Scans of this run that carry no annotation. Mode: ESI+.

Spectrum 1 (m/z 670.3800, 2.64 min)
374.9438	39
410.9233	40
412.9227	32
428.9332	85
429.9361	40
468.9145	45
470.9149	105
471.9112	31
524.9082	43
525.9052	45
526.9035	83
527.9046	37
528.9033	97
577.8714	39
578.8688	92
579.8671	78
604.8644	371
605.8661	562
606.8639	999
607.8628	629
608.8629	84

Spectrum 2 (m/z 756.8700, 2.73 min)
118.9708	56
208.7750	56
214.8663	49
232.2516	68
372.9456	217
373.9459	90
374.9449	75
411.9253	55
423.1380	61
430.9339	79
468.9137	122
576.8702	100
577.8642	88
578.8671	267
579.8685	68
604.8641	364
605.8679	683
606.8635	999
607.8619	757
608.8627	369
609.8585	62
662.8436	73
664.8517	80
666.8512	68

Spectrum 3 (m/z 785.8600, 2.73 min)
111.0391	52
204.9572	151
304.2752	70
318.9380	432
353.7472	94
372.9440	789
373.9466	655
374.9413	723
375.9431	182
376.9390	104
410.9216	111
411.9248	85
415.2697	82
462.4543	90
468.9160	102
470.0556	97
524.9075	115
578.8697	151
579.8690	118
587.2186	94
604.8594	95
605.8679	492
606.8663	977
607.8657	999
608.8672	614
609.8615	345
640.8833	132
680.0475	86

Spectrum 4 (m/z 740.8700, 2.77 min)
112.8441	50
170.8350	58
204.9572	224
209.9536	58
238.8373	53
265.7913	58
272.9446	999
273.9453	68
288.9193	126
606.8642	519
607.8680	508
608.8613	473
609.8616	289

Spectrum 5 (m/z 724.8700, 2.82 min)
90.9773	981
122.9249	93
158.9639	349
176.9610	53
204.9576	535
213.2318	50
226.9515	525
272.9444	999
290.9439	353
291.9439	68
292.9406	248
318.9382	101
580.3522	66

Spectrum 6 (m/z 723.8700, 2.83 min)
90.9774	999
106.9511	76
122.9246	84
138.0453	51
158.9642	246
187.0153	67
204.9583	465
205.9607	65
220.9319	70
226.9516	142
233.7773	58
242.9258	56
272.9454	424
288.9175	124
290.9424	749
291.9432	75
292.9392	116
318.9378	112
339.8696	60
411.0468	58
422.4814	61
444.9161	92
569.4750	63

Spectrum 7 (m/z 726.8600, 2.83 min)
106.9512	32
122.9248	87
158.9643	240
204.9571	202
226.9516	549
236.9046	95
242.9252	44
272.9446	999
273.9458	127
274.9435	136
288.9189	96
304.8928	97
318.9395	94
319.9395	44
320.9370	33
340.9321	126
408.9193	44
446.9151	31

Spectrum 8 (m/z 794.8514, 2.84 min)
72.9431	52
90.9773	574
106.9513	65
122.9249	214
158.9643	331
204.9581	108
207.0495	67
226.9514	856
236.9060	79
272.9449	999
273.9447	99
274.9424	95
288.9182	125
304.8930	96
340.9316	103
493.5053	60
659.5909	68
722.9796	67

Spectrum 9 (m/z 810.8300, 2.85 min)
122.9247	75
158.9640	160
169.9875	31
204.9575	56
220.9312	41
226.9516	425
236.9051	38
241.8207	34
242.9251	312
272.9443	509
273.9453	92
288.9187	999
289.9218	101
290.9162	79
290.9445	53
304.8932	51
320.8664	57
340.9341	51
356.9076	137
358.9303	88
364.8593	43
424.8976	67
651.8773	51
690.9409	55

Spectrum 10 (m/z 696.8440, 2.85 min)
90.9773	295
106.9510	458
112.8962	135
122.9250	308
125.1562	63
158.9641	283
174.9390	107
220.9321	96
226.9526	480
242.9256	898
271.9526	81
272.9444	88
288.9186	999
289.9195	140
290.9172	101
340.9303	67
585.7193	71

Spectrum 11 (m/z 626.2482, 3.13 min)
92.1129	35
168.0695	36
186.1068	130
230.0960	999
231.0989	106

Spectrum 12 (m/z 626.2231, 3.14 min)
186.1063	112
230.0961	999
231.0987	111

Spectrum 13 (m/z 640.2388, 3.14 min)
95.8619	31
154.0533	133
186.1062	120
230.0959	999
231.0991	50
349.1204	38
462.2945	34

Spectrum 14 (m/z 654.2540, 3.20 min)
186.1068	59
196.0753	112
230.0959	999
231.0982	114

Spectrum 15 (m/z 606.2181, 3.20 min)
92.1119	89
186.1068	34
196.0751	372
218.0575	218
230.0961	999
231.0994	120
413.1284	31
449.2115	34

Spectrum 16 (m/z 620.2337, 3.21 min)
186.1061	117
196.0754	151
200.1221	45
230.0959	999
231.0977	93
244.1120	48

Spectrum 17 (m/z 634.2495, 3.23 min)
60.0815	52
92.1128	76
118.0865	39
137.0457	59
141.0479	54
196.0753	957
200.1219	999
201.1242	117
244.1113	804
245.1147	102
253.1330	30
439.1807	159

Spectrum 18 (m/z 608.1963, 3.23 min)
60.9780	34
196.0754	854
197.0778	68
200.1222	50
218.0573	999
218.1392	45
230.0959	208
355.0918	36
413.1245	143

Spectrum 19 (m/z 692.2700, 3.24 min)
89.9573	33
92.1123	115
137.0464	78
145.0503	35
174.0764	537
174.1125	46
196.0755	999
230.0959	45
636.6777	40

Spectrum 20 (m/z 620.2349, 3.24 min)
92.1056	61
137.0460	171
186.1064	103
196.0753	933
200.1221	91
230.0961	999
231.0986	114
244.1106	39

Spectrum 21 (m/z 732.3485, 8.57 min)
167.0930	999
168.0970	65
197.9515	40
264.1465	150
348.1578	46
401.4316	55
405.1795	58
420.1990	205
480.3517	42
545.4771	51
556.2392	61
639.2751	87

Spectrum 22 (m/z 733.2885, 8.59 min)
70.0659	43
99.9751	34
118.9614	34
167.0929	999
168.0966	62
170.9610	40
254.7675	37
264.1462	164
310.0957	38
344.7274	40
348.1557	272
349.1595	56
405.1758	133
420.1994	180
421.2033	48
538.2349	47
539.2140	57
556.2411	173
639.2773	206
640.2863	50
714.3395	81

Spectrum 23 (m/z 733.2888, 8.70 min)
70.0661	61
92.1053	37
167.0930	999
168.0970	98
264.1463	179
265.1485	31
348.1559	334
349.1582	66
360.1776	58
405.1768	163
420.1989	228
421.2006	87
499.2180	92
538.2289	34
539.2182	84
556.2406	171
557.2426	32
639.2781	165
640.2794	58
714.3350	76
715.3447	32

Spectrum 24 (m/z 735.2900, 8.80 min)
70.0659	46
167.0930	999
168.0968	273
264.1455	132
265.1487	55
294.2435	34
298.0228	32
348.1544	253
349.1564	52
360.1767	57
361.1796	105
405.1785	115
406.1801	39
499.2184	70
538.2285	44
539.2260	32
556.2388	151
557.2429	46
639.2771	128
640.2844	38
715.3401	112

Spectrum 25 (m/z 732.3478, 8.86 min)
70.0659	31
92.1054	89
120.0814	59
167.0930	999
168.0968	258
264.1456	59
265.1483	57
287.0975	39
348.9350	33
360.1772	39
361.3914	33
387.2872	34
446.4875	35
715.3365	104
716.3486	40

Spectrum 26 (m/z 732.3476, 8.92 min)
70.0659	34
120.0810	49
167.0930	999
168.0977	57
195.0764	39
264.1455	161
292.1327	58
360.1787	95
420.1984	41
550.2437	42
714.3353	114
715.3397	51

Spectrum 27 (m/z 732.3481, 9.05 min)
70.0660	38
167.0931	999
168.0971	233
205.1058	34
264.1456	138
265.1495	72
360.1756	46
361.1803	65
420.1993	103
421.2027	67
715.3380	128
716.3443	60

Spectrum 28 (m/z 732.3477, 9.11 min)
167.0930	999
168.0954	33
198.9876	32
226.1192	34
264.1460	216
360.1766	42
394.1513	31
420.1989	190
421.2009	40
714.3309	39
715.3419	38
716.3362	36

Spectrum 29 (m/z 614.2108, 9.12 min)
56.0771	45
60.0197	42
92.1120	199
142.8521	55
147.0444	874
204.0659	999
577.4069	56

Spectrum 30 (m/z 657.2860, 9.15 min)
92.1126	150
136.0618	71
161.1073	683
162.1154	838
163.1205	147
169.8091	32
283.1638	55
284.1725	207
349.1756	67
350.1833	145
350.7903	39
362.1728	245
380.0836	38
409.1971	999
410.1999	442
433.2113	40
436.2188	314
437.2241	57
504.1990	79
506.2147	69
537.2408	60
657.2831	48

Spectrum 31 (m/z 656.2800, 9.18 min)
136.0620	45
161.1075	215
162.1153	108
284.1733	83
349.1764	71
350.1832	103
362.1714	134
405.1765	34
409.1973	999
410.2007	232
411.2034	32
433.2077	36
504.1985	76
505.2006	35

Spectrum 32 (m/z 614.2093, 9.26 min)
147.0443	983
148.0472	47
204.0658	999
205.0689	142
597.3734	34

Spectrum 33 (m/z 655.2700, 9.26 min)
136.0620	81
161.1076	149
284.1729	84
349.1761	84
350.1835	71
362.1717	72
405.1769	33
409.1972	999
410.2003	179
433.2084	40
504.2001	58
521.2258	34

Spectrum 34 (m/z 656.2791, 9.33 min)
92.1050	105
136.0621	129
161.1074	417
162.1154	459
163.1225	64
283.1651	39
284.1732	233
349.1752	62
350.1837	110
351.1866	41
371.4375	31
409.1976	999
410.2013	468
411.1999	49
436.2236	213
504.1964	44
506.2144	58
537.2433	53

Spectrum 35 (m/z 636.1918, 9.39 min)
293.1248	145
301.0786	51
358.1010	999
359.1039	154

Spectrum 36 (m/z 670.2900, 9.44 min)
92.1052	113
150.0770	73
161.1074	163
162.1143	70
234.8363	42
284.1748	93
350.1814	94
409.1971	999
410.2007	249
433.2035	59
543.4173	66

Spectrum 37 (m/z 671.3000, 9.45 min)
90.1082	36
92.1125	162
150.0775	157
153.1066	40
161.1077	163
162.1148	86
244.2853	40
284.1725	69
330.0474	45
350.1841	156
409.1980	999
410.2008	328
504.1949	80

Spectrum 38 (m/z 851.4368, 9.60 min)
60.0081	48
67.9124	48
106.1244	54
127.0971	59
131.9715	55
254.9531	61
260.1103	57
441.2216	70
819.4092	95
833.4244	999
834.4240	391
835.4263	103
851.4402	933

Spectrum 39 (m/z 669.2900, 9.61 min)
150.0776	287
161.1074	148
162.1148	47
178.0726	47
284.1732	64
349.1758	99
350.1828	51
362.1708	35
409.1971	999
410.2006	169
504.1967	60
505.1978	36
521.2244	40

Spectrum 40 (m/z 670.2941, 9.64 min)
150.0777	679
151.1232	31
161.1076	349
162.1153	217
163.1225	113
178.0724	98
192.0893	39
283.1648	81
284.1732	165
349.1766	82
350.1811	88
409.1968	999
410.2000	236
436.2223	37
504.1977	74
505.1960	69
506.2075	40
521.2270	36
551.2601	35

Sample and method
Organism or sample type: Theonella swinhoei
Mass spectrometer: Q Exactive
Preparation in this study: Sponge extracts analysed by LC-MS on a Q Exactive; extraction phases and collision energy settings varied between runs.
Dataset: Theonella swinhoei (white chemotype)
